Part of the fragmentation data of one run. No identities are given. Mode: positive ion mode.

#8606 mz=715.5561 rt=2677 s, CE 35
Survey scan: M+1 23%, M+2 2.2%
427.512 81
431.841 39
437.234 54
458.107 39
502.881 51
591.653 52
669.229 100

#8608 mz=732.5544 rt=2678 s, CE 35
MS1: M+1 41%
224.195 42
391.287 17
467.784 17
476.194 100
478.509 17
496.443 46
522.515 31
549.419 85
589.703 45
658.877 57

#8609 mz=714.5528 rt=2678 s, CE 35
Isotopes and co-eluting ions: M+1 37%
325.213 34
378.383 45
501.281 44
543.220 40
556.389 36
563.194 58
570.671 49
644.408 65
666.473 100
696.509 70

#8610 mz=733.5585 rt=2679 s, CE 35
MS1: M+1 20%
451.423 20
461.483 47
476.245 43
479.467 37
496.356 100
497.372 17
592.397 19
628.590 60
652.578 20
705.387 20

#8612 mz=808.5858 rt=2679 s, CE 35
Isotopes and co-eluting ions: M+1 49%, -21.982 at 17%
504.322 20
522.395 18
526.354 21
667.594 16
680.430 25
697.529 13
771.547 11
780.450 100
790.146 12
791.320 20

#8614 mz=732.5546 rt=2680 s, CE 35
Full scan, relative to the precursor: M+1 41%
271.965 13
450.255 13
476.253 29
496.181 100
504.292 16
522.655 16
549.406 23
590.572 17
591.365 9
701.080 8

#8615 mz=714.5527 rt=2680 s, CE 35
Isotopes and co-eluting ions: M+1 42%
534.352 34
573.360 11
582.911 46
616.632 19
654.466 52
655.482 14
696.594 100
697.472 30

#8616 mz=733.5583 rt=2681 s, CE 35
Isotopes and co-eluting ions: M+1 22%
272.028 33
451.661 67
476.318 41
478.564 100
479.304 60
496.501 29
497.381 70
505.261 70
550.457 64
652.690 99

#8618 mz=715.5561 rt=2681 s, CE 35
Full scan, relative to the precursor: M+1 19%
351.321 23
446.104 35
459.552 37
569.406 70
571.346 39
626.441 100
629.330 47
666.532 51
697.418 89

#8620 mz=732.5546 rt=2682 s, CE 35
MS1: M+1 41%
416.925 6
450.404 24
476.285 71
478.281 21
496.321 100
504.227 12
549.005 22
590.610 8
613.734 9
713.156 10

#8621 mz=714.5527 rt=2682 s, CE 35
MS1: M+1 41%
261.166 85
369.455 79
384.297 88
403.389 68
508.260 68
534.175 68
638.369 61
670.337 99
696.045 100
696.692 77

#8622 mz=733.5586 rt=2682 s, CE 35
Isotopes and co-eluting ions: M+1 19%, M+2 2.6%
421.132 27
467.979 50
477.295 100
478.902 90
496.379 64
497.455 29
504.311 32
550.301 97
571.467 45
643.975 62

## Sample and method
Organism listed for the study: Spinacia oleracea
Instrument: LTQ-FT (Thermo Fisher Scientific)
This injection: tissue: leaf; cultivar: Wasesaradaakari; organism: Spinacia oleracea
